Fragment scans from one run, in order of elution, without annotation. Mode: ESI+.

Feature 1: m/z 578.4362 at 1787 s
105.0087[1874]
117.0871[9999]
291.2036[4133]
345.2137[2066]
346.2075[2341]
349.2604[3911]
465.3549[2300]
531.4096[6874]
532.3987[3003]
576.5356[1804]

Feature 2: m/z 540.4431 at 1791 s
105.0619[362]
283.1874[478]
292.0622[1125]
327.2017[9999]
328.2131[908]
426.1100[738]
523.4185[392]
537.5847[352]
538.3466[450]
538.5857[6396]

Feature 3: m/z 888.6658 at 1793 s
115.0688[8979]
133.0758[9999]
157.1245[6249]
278.2292[6479]
296.1827[6479]
321.7649[6249]
330.7396[6479]
482.3749[6933]
501.3547[8861]
643.3347[6020]

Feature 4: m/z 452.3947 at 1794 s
105.0705[452]
133.0907[468]
273.0317[1600]
301.2706[2397]
314.0479[508]
359.3144[532]
413.1800[9999]
414.1800[1509]
435.3650[1216]
450.3915[524]

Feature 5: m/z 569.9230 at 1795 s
117.0898[1769]
269.2423[2619]
357.1608[2472]
371.2273[3481]
391.1708[1349]
550.4161[1361]
551.4076[1145]
567.3430[1258]
567.6263[9999]
568.4196[3186]

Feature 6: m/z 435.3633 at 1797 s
96.0369[3510]
105.0666[4045]
127.1234[4502]
251.0524[7096]
296.2225[4732]
357.1575[7096]
366.3017[5721]
396.1171[4350]
419.3097[6026]
433.3440[9999]

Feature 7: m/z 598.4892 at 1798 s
117.0920[2898]
273.2387[9999]
291.2303[4057]
301.2659[2224]
331.2846[3584]
407.3018[2776]
563.4581[1778]
581.4454[5927]
583.4313[1778]
598.4817[5995]

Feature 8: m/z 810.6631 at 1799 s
289.2425[9999]
290.2415[5717]
291.2334[4282]
357.1517[2544]
423.3123[3833]
424.3194[3232]
433.3454[4760]
506.3948[2185]
793.6405[3203]
794.6429[5927]

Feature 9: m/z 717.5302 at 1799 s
285.2837[822]
291.2123[890]
329.2959[850]
349.2516[777]
503.2996[1977]
621.4072[1711]
699.5216[9999]
700.5223[3576]
701.5287[1541]
715.5712[1042]

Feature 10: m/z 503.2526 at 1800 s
91.0507[1459]
105.0617[1369]
107.0467[1423]
119.0466[1601]
147.1080[1618]
291.2271[2135]
292.2342[4057]
439.3165[2510]
469.3461[1459]
501.3742[9999]

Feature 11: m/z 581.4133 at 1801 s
117.0885[2114]
133.0870[889]
291.2150[2181]
292.2215[602]
349.2521[1863]
371.2266[9999]
407.2949[1518]
465.3294[579]
523.3738[682]
579.3649[767]

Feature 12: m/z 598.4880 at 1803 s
117.0870[3581]
273.2412[9999]
291.2451[4670]
331.2810[6523]
332.2843[2282]
349.2773[2512]
389.3198[3925]
581.4673[4084]
582.4654[2649]
585.4304[2671]

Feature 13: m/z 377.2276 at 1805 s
100.0737[575]
104.0492[412]
105.0500[481]
133.0792[429]
156.1380[9999]
157.1446[1313]
266.2643[524]
325.0870[386]
359.1902[481]
375.2551[378]

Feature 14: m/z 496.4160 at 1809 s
133.0827[150]
270.3121[360]
283.1729[910]
284.1755[113]
494.5627[9999]

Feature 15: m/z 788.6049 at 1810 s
109.0962[874]
336.1152[940]
399.2107[4270]
400.2208[1040]
405.3264[896]
423.3134[1261]
464.3862[973]
771.5751[1051]
773.5634[1017]
788.6013[9999]

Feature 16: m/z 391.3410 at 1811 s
95.0422[2311]
113.1260[1477]
115.0485[1477]
129.0650[1838]
149.0135[1560]
251.0492[6435]
269.2479[9999]
292.0670[2368]
347.2389[2703]
389.3061[2396]

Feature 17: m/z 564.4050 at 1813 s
91.0454[779]
101.0587[1896]
133.0830[600]
283.2632[9999]
284.2687[1034]
298.3365[1117]
357.1400[2045]
459.3324[584]
547.3555[907]
562.3879[975]

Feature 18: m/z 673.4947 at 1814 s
117.0856[2524]
285.2744[2275]
349.2602[2785]
407.2917[1740]
459.2880[3408]
655.4971[9999]
656.4938[5608]
657.5311[3661]
658.5506[1865]
671.5261[1647]

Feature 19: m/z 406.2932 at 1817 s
107.0874[833]
251.0497[441]
286.2143[455]
304.2236[3337]
305.2279[962]
373.3082[677]
388.2810[1687]
389.2877[848]
391.3311[635]
406.2908[9999]

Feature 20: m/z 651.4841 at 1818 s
117.0876[4768]
307.2592[2665]
309.2886[2570]
311.2919[2251]
349.2556[4335]
407.3120[2459]
424.3186[2102]
631.4592[2140]
648.4918[2459]
649.4337[9999]

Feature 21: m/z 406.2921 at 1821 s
97.0583[430]
105.0671[547]
107.0824[1285]
251.0345[614]
263.2287[435]
304.2250[2724]
305.2289[672]
388.2910[1210]
391.3296[1317]
406.2942[9999]

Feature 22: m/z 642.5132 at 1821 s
117.0891[237]
283.2605[4821]
284.2674[1188]
301.2754[484]
311.1848[231]
311.2884[899]
443.2984[232]
451.3531[290]
625.4889[438]
640.5845[9999]

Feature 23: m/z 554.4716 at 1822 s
283.2728[2064]
287.2588[9999]
313.1761[3955]
355.0699[2263]
357.1497[1816]
371.0997[1778]
537.4194[4379]
539.3959[1841]
551.5977[2935]
552.6058[7537]

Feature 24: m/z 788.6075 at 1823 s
119.0409[467]
346.7185[359]
385.2425[559]
408.3295[391]
425.2905[375]
482.3730[391]
525.3786[364]
771.5798[1406]
772.5819[511]
788.6037[9999]

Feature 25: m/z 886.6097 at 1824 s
101.0652[3642]
283.2716[8437]
284.2604[9999]
285.2550[3122]
314.7586[3410]
320.7621[2717]
399.2111[2600]
432.1494[3005]
447.3463[3410]
871.5992[7109]

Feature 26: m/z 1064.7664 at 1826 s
101.0556[8090]
102.0643[311]
159.0967[231]
283.2673[457]
306.0748[192]
391.2670[293]
681.3651[196]
725.6108[262]
1000.0504[203]
1064.7603[9999]

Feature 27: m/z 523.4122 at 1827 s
101.0573[573]
270.0751[2118]
270.3207[691]
283.2648[1059]
288.0861[1085]
297.3292[546]
327.1997[1506]
520.5797[9999]
521.3766[790]
521.5824[8126]

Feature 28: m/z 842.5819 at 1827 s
133.0796[1628]
283.2646[9999]
284.2629[5927]
423.3047[1590]
475.3099[1212]
488.3151[1117]
756.4765[1061]
825.5420[1193]
826.5552[5263]
842.5806[4318]

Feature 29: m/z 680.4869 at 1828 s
101.0566[1163]
295.2634[534]
311.2903[399]
335.1593[362]
537.4854[9999]
538.4891[5180]
539.4952[1027]
663.4360[301]
665.4599[305]
678.4874[457]

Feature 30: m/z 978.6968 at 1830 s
107.0789[616]
255.2185[628]
283.2605[9999]
284.2662[6113]
366.2455[699]
437.3139[604]
551.3613[640]
559.2512[616]
580.4623[628]
978.6947[2334]

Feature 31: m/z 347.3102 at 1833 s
98.9799[6309]
113.0601[6616]
116.0773[7535]
121.0239[6153]
277.2351[6766]
302.2167[7229]
327.2664[7385]
328.2137[8304]
331.1726[7535]
331.2784[9999]

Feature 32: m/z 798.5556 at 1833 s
133.0899[392]
283.2610[9999]
284.2647[2695]
355.2478[367]
447.3173[377]
631.4160[533]
781.5266[2392]
782.5408[2832]
785.5091[460]
798.5482[4980]

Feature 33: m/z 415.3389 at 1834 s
109.0907[1035]
121.0909[962]
277.2090[3574]
295.2284[4729]
302.0988[2262]
365.3021[4104]
366.3154[939]
379.3440[1215]
399.2924[806]
413.3149[9999]

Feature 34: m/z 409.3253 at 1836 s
107.0687[368]
111.1144[128]
133.0833[354]
285.2736[357]
347.3214[135]
391.3395[5751]
392.3387[1343]
393.3383[241]
407.2789[246]
409.3250[9999]

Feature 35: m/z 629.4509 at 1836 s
117.0913[5776]
291.2169[2385]
313.3006[2087]
349.2581[3752]
407.3023[4597]
411.3527[9999]
412.3562[2162]
415.2491[3154]
429.3650[3466]
430.3692[2558]

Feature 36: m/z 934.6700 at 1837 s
283.2661[7314]
284.2669[9999]
291.2046[4228]
298.2690[3288]
311.3012[3423]
335.7578[3891]
436.3137[3423]
461.2698[3222]
477.3082[4965]
747.4630[4965]

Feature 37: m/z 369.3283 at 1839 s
95.0821[7451]
335.2921[5973]
367.2346[9999]

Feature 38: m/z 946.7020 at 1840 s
409.3265[9999]
451.2281[3525]
457.3286[5322]
479.3621[4892]
497.7799[3452]
589.5665[4892]
606.1781[3740]
733.6379[4101]
924.5969[3740]
931.6785[3525]

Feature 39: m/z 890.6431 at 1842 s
133.0808[4538]
279.6982[4384]
283.2625[4538]
284.2621[5229]
285.2666[6386]
325.2593[4846]
350.7628[4306]
443.2164[9999]
444.2429[5078]
507.3527[5463]

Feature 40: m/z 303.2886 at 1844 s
110.0573[9999]
113.0649[5395]
113.1065[5263]
121.0552[5527]
133.0774[4211]
187.1471[4472]
257.1888[3420]
277.2448[8158]
301.1251[6186]
301.2845[6576]

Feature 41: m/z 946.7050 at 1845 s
101.0550[3576]
115.0796[3642]
116.0734[3708]
351.2238[3774]
365.2070[3444]
423.3113[9999]
471.3153[3576]
507.3490[3576]
549.3069[3906]
604.2086[4304]

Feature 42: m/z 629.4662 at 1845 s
115.0793[2191]
117.0904[8046]
291.2180[4995]
349.2511[5556]
350.2583[2455]
359.1642[2634]
407.2975[2707]
469.3482[5810]
597.3903[2563]
627.4113[9999]

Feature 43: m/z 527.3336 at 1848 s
133.1060[1959]
299.2839[2362]
327.2010[6933]
328.2016[1709]
508.3800[2964]
510.4224[2312]
524.4684[2563]
524.5930[2563]
525.4017[9999]
525.5610[3742]

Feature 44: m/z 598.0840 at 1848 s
133.0868[4223]
283.2609[7470]
309.1841[4520]
315.2857[5616]
353.2027[3006]
385.2411[3746]
444.3349[3266]
581.4487[6034]
595.4941[4062]
596.3994[9999]

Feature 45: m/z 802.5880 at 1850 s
117.0864[355]
283.2614[9999]
284.2630[3996]
285.2677[487]
292.7217[434]
415.3401[287]
785.5508[1285]
786.5604[2212]
787.5787[246]
802.5821[6337]

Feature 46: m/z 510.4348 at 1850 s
283.2507[284]
284.3312[306]
301.2726[1420]
302.2736[321]
309.2718[348]
327.1922[241]
359.3201[289]
493.4089[523]
494.4024[246]
508.5781[9999]

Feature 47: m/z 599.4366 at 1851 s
133.0857[4647]
291.2197[4183]
313.2985[4945]
327.1985[4891]
385.2393[8559]
444.3280[5162]
465.3646[5025]
583.4441[4103]
585.4410[5759]
597.4156[9999]

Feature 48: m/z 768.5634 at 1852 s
117.0858[6823]
291.1938[6470]
301.1953[5000]
321.7409[5470]
349.2570[6057]
367.2685[5940]
407.2939[5174]
409.3276[5409]
755.5817[5174]
766.5206[9999]

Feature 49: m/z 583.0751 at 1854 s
117.0845[5154]
133.0871[8605]
283.2654[4782]
309.1951[4908]
313.3106[6179]
357.3236[4908]
371.2266[9999]
397.2500[3974]
441.2599[4504]
581.3935[4037]

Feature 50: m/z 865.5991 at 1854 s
298.7243[5390]
309.2702[4870]
328.7537[9999]
333.1687[7392]
358.4161[6782]
372.7749[6347]
425.8086[8085]
457.3207[6606]
473.3383[6523]
851.5928[6523]

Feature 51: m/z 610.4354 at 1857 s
115.0737[2016]
117.0889[9999]
291.2145[7240]
349.2587[5590]
355.0666[7426]
367.2608[1938]
407.3000[6518]
465.3435[3635]
466.3444[2291]
505.3362[2236]

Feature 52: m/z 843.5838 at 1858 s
133.0894[4206]
283.2587[9999]
335.7520[5136]
350.7583[4863]
357.3448[6503]
421.2424[4809]
723.9664[3989]
835.5665[4917]
836.5734[3935]
843.5841[6503]

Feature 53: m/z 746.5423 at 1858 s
117.0872[1212]
121.0635[646]
291.2199[879]
301.2742[1355]
309.2352[614]
349.2555[635]
465.3377[1043]
481.3516[746]
727.5352[768]
744.5840[9999]

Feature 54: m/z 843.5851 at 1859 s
115.0700[5825]
117.1071[6750]
133.0857[6091]
274.1726[6750]
283.2588[6552]
313.2975[7809]
521.4003[6887]
835.0635[6422]
835.6014[5893]
836.0639[9999]

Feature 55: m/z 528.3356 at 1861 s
104.0606[499]
105.0660[568]
327.1949[1423]
509.3962[572]
524.6033[861]
525.3419[587]
525.4221[616]
525.6013[9999]
526.3445[533]
526.5955[1413]

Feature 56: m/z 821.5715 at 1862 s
117.0882[2327]
133.0859[4719]
274.1762[4374]
313.3065[5150]
357.3287[5386]
410.3246[2047]
423.3114[4093]
813.0515[2908]
813.5439[4849]
821.5764[9999]

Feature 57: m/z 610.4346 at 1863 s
115.0732[1664]
117.0879[9999]
291.2180[7157]
349.2538[3737]
355.0646[3523]
367.2656[1597]
389.2405[2032]
407.2993[4389]
408.3038[1583]
465.3449[2215]

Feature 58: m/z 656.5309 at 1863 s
273.2411[4106]
283.2612[1659]
291.2482[1697]
297.2715[1278]
331.2831[5195]
389.3246[1428]
459.2837[1433]
639.5020[4204]
654.5905[3005]
656.5250[9999]

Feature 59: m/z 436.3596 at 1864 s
95.0791[408]
255.2309[9999]
256.2320[1616]
357.3192[327]
375.3098[350]
385.3057[1023]
403.3142[1733]
404.3130[353]
421.3319[308]
434.3216[593]

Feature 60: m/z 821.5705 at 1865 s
133.0842[3479]
274.1809[2561]
313.3091[4082]
357.3360[5175]
363.7844[2697]
364.2937[2519]
813.5515[9999]
814.0652[5410]
814.5527[3615]
821.5680[8710]

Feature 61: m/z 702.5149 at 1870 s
291.2238[1406]
301.2717[1858]
311.1857[1467]
451.3563[1114]
491.3933[1105]
503.3128[997]
683.5320[1990]
684.5223[1251]
700.5422[9999]
702.5235[3527]

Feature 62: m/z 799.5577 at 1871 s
133.0884[1982]
313.3050[1658]
357.3307[1727]
358.3330[876]
363.7834[905]
397.2484[770]
791.0403[1461]
791.5432[2490]
792.0343[1478]
799.5519[9999]

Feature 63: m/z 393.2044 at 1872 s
116.0511[9999]
117.0529[784]
119.0631[1076]
173.1183[959]
255.2294[2047]
256.2429[795]
331.1913[678]
349.2511[784]
377.3329[959]
391.3148[2491]

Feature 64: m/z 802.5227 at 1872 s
133.0829[2719]
262.1920[1721]
277.7075[2337]
292.7168[9999]
301.7317[2014]
314.7402[2397]
321.7406[3425]
336.7372[2868]
350.7639[2529]
358.7612[3574]

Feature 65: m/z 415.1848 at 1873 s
277.2128[2773]
293.2084[1664]
295.2198[2866]
302.1011[2329]
311.1867[1053]
363.3226[1589]
365.3054[2568]
399.3374[1830]
413.2787[2236]
415.1877[9999]

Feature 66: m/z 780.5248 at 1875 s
270.7041[1960]
292.7281[908]
309.2767[9999]
314.7328[1966]
333.1901[1409]
767.5446[2942]
771.4960[858]
771.9968[1284]
773.0131[826]
780.5247[4033]

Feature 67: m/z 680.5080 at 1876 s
117.0916[3283]
291.2166[1128]
307.2327[1020]
309.2157[1659]
328.7523[1366]
537.4814[9999]
538.4781[6396]
539.4783[1828]
663.4695[1176]
678.4788[1564]

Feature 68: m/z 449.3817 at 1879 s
101.0625[1351]
283.2645[6913]
284.2567[1733]
371.3371[1553]
399.3198[9999]
415.3462[1451]
417.3432[3144]
431.3175[1814]
435.3366[4314]
447.3456[6674]

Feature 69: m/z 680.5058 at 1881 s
117.0878[4189]
291.2101[2641]
297.2713[1390]
299.7261[1420]
349.2625[2303]
407.2942[3564]
537.4813[9999]
538.4901[6274]
665.4459[1549]
678.4639[2135]

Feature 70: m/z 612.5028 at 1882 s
287.2544[9999]
288.2578[2479]
297.2815[3283]
345.3109[1461]
355.0587[1461]
389.2490[2430]
415.2492[2824]
447.2981[1946]
505.3197[1572]
595.4724[5029]

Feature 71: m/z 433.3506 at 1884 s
109.0935[808]
275.1920[502]
277.2115[760]
283.2581[9999]
284.2716[1521]
295.2187[760]
365.3005[925]
415.2482[1051]
431.1916[518]
431.3611[572]

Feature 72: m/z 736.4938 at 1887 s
133.0838[3022]
313.3080[1676]
357.3340[1304]
724.9980[1774]
725.5032[4025]
726.0030[1810]
733.5128[5239]
734.0148[9999]
734.5178[4936]
736.4956[3506]

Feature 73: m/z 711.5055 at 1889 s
117.0893[1705]
133.0840[2644]
309.1899[1766]
313.3074[3008]
357.3326[2479]
363.7833[1720]
702.9863[3361]
703.4904[3525]
703.9952[1592]
711.5032[9999]

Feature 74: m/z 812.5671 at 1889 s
133.0871[2942]
265.1736[2885]
339.3203[3474]
369.3714[3864]
398.8133[2632]
487.3219[2578]
726.5584[2549]
777.4732[2856]
804.5548[5097]
812.5699[9999]

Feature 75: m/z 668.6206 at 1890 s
101.0556[520]
283.2615[4677]
284.2640[823]
311.2903[4296]
312.2954[839]
341.3414[163]
367.3557[532]
457.2676[292]
666.5798[289]
668.6147[9999]

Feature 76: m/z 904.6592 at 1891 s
260.7419[2666]
270.0693[2768]
297.2766[9999]
298.2796[9843]
299.2792[2717]
427.4471[3742]
531.5441[3127]
549.5562[5180]
711.6090[4563]
889.6193[7128]

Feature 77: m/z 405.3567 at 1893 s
123.0549[1124]
283.2610[9999]
284.2860[979]
299.2514[1300]
300.0618[722]
347.1910[915]
386.2241[882]
387.2874[963]
389.3629[770]
403.3121[1589]

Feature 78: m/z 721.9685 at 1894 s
109.0979[3117]
117.0923[3200]
262.1313[2741]
284.1364[2761]
291.2086[5209]
357.3171[2866]
713.4603[4582]
714.4629[2907]
719.4772[5922]
721.9671[9999]

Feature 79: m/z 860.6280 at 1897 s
101.0599[2176]
109.1002[2822]
115.0779[2822]
257.1574[2210]
297.2763[9623]
298.2817[9999]
322.7220[2551]
331.2311[2313]
349.3204[2210]
689.6871[2109]

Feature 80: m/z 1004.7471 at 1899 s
97.0528[201]
99.0795[198]
115.0714[180]
158.1321[96]
331.2376[124]
377.1459[112]
389.2763[148]
407.3014[249]
987.6899[254]
1004.7403[9999]

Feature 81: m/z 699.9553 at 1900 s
262.1302[6723]
309.2778[7045]
310.2841[9877]
313.3067[6650]
411.2667[9477]
487.3147[9452]
680.4865[5434]
683.5300[8310]
697.5286[9999]
699.9516[7367]

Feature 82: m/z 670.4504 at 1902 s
117.0899[2189]
133.0843[5717]
283.2597[3962]
311.2920[3357]
313.3081[3613]
357.3338[2445]
659.4631[3503]
667.4716[2076]
667.9755[4807]
668.6141[9999]

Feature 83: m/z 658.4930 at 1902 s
117.0921[6630]
291.2125[8974]
349.2624[4865]
407.2938[8066]
443.2807[3713]
459.2800[4126]
465.3463[4851]
639.5007[5004]
640.4987[3257]
656.5292[9999]

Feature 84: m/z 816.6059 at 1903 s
117.0884[1754]
291.2173[1665]
297.2750[9999]
298.2800[3811]
299.2730[1709]
465.3273[927]
799.5800[916]
800.5884[1184]
801.5667[838]
816.6036[6410]

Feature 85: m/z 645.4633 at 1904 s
101.0579[8910]
117.0864[2966]
133.0829[5097]
309.1876[3242]
313.3058[9999]
341.7665[3408]
353.2170[3418]
357.3313[4292]
636.9534[3122]
643.5086[3486]

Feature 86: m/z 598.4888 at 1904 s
299.2905[2607]
309.1944[1251]
343.3189[1471]
371.2325[4419]
411.3535[1059]
415.2532[1317]
581.4595[9999]
582.4662[5000]
583.4531[1734]
598.4858[7187]

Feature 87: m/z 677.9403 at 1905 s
117.0874[2324]
262.1213[2231]
297.2682[2151]
313.3132[3296]
314.2338[1965]
355.2652[2127]
357.3233[2301]
537.4842[9999]
538.4803[3803]
677.9442[4184]

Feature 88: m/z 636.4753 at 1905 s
109.0954[865]
117.0922[2428]
283.2625[8256]
284.2653[1996]
291.2159[3554]
311.2917[9999]
312.2962[1562]
349.2547[1769]
407.3006[1352]
465.3399[1638]

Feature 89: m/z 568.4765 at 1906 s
298.3420[1127]
301.2729[9999]
302.2809[1897]
319.2851[1291]
359.3148[2081]
371.2261[2634]
551.4428[4511]
552.4528[1509]
566.6191[5795]
568.4800[1087]

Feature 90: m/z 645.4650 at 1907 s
117.0878[2944]
133.0844[9999]
265.1641[2915]
313.3073[7714]
341.7689[2854]
353.2151[3842]
357.3357[7026]
636.9520[4748]
637.4529[4140]
645.4659[4240]

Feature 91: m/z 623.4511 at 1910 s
101.0577[3806]
133.0839[6708]
265.1609[5419]
309.1893[4113]
313.3097[9999]
353.2169[5395]
357.3350[7846]
397.2407[4328]
614.9374[5644]
623.4473[4152]

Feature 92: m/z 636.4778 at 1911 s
117.0893[9999]
283.2592[5488]
291.2145[6728]
311.2935[7826]
349.2552[4575]
367.2675[2014]
407.2956[4575]
465.3454[2851]
523.3770[2722]
634.3651[2032]

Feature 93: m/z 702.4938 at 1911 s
117.0893[2951]
133.0845[3903]
265.1621[2159]
339.3218[4802]
383.3477[4011]
683.5309[2401]
693.9832[6630]
694.4827[5781]
700.5463[7587]
702.5035[9999]

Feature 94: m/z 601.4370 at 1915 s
133.0847[9486]
309.1868[7309]
313.3049[9999]
353.2117[6015]
357.3383[6000]
397.2378[4245]
472.2884[3418]
480.7917[3081]
599.4418[8329]
601.4362[3945]

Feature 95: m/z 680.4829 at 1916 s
117.0932[3054]
133.0827[6620]
297.2748[5014]
339.3178[6161]
353.2124[3288]
383.3537[4846]
397.2455[3073]
671.9691[6303]
672.4742[4775]
680.4736[9999]

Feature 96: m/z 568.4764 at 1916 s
271.2585[748]
301.2738[9999]
302.2750[1927]
359.3109[2580]
360.3167[556]
371.2292[862]
551.4465[2295]
552.4541[860]
566.6160[805]
568.4742[1813]

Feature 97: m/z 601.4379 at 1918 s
117.0916[2381]
133.0853[9652]
265.1632[3530]
309.1900[5366]
313.3048[9999]
353.2181[4194]
357.3354[5834]
397.2409[3864]
472.2886[2406]
591.3624[3061]

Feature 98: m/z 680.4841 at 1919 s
111.1149[6764]
117.0925[6890]
133.0834[8516]
265.1638[8117]
295.6933[6881]
309.1903[7094]
339.3234[9999]
383.3457[5966]
671.9672[9496]
672.4708[8967]

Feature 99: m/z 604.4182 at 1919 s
117.0883[5146]
133.0840[9999]
265.1629[2717]
283.1703[2457]
309.1898[3064]
313.3083[6166]
353.2145[2793]
357.3329[4987]
377.2138[2486]
397.2425[2751]

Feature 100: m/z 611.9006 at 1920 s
133.0904[2717]
309.2688[1847]
313.3092[3759]
315.2849[6381]
353.2194[2663]
411.3596[9999]
415.2513[2771]
461.3798[1826]
595.4839[5175]
596.4569[2556]

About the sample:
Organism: Streptomyces fradiae
MS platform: micrOTOF-Q II
Extract: ethyl acetate
Medium: A1 liquid medium
Material: bacterial culture extract
Method: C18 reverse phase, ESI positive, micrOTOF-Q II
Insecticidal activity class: A
Project: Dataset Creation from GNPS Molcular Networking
